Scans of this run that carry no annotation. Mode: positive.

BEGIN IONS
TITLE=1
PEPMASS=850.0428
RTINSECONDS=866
83.0184 8
164.9616 7
236.9564 8
245.9359 12
296.8739 10
655.9409 8
675.9896 17
807.9966 100
808.9944 16
850.0545 60
END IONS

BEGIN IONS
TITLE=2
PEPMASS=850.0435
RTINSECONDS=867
83.0233 6
173.9928 7
250.9132 7
470.8460 6
635.9650 6
675.9832 11
808.0051 100
808.8928 7
808.9947 14
850.0522 55
END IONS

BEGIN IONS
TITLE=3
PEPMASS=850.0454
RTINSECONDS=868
138.0643 7
359.9558 9
471.9570 13
542.7554 6
563.9524 10
675.9855 15
695.9840 8
808.0049 100
808.9938 17
850.0337 45
END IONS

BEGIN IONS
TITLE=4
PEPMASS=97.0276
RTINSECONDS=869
87.0038 100
88.5025 23
90.9480 13
91.6355 30
END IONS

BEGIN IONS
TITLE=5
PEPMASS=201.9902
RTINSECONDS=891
107.9512 15
132.9647 12
134.9874 16
137.9432 12
143.0736 14
148.9682 13
150.9747 17
161.9436 16
177.9774 23
178.9737 100
END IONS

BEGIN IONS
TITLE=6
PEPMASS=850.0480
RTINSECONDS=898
154.9985 13
173.9904 14
245.9392 17
451.9551 18
543.9614 31
563.9626 17
675.9842 32
807.9965 100
808.9968 14
850.0516 88
END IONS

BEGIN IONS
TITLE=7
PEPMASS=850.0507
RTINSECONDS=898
299.9264 6
319.9369 9
359.9390 8
388.9932 7
523.9584 12
563.9646 14
675.9732 15
807.9980 100
809.0046 13
850.0475 82
END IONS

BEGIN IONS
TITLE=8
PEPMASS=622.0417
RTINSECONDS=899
206.9696 44
247.9281 66
267.9120 43
274.9286 64
289.9393 100
329.9598 81
331.9525 64
352.9451 49
391.9761 50
393.9670 74
END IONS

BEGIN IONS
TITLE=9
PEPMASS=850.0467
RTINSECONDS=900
255.9105 8
359.9448 18
411.9394 10
543.9514 7
563.9659 19
583.9723 8
675.9853 13
808.0002 88
809.0021 19
850.0445 100
END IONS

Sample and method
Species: Mus musculus
MS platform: Bruker impact HD (Q-TOF)
Preparation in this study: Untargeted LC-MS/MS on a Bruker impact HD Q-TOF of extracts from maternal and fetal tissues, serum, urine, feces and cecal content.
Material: urine
Time: embryonic day 17.5
Study: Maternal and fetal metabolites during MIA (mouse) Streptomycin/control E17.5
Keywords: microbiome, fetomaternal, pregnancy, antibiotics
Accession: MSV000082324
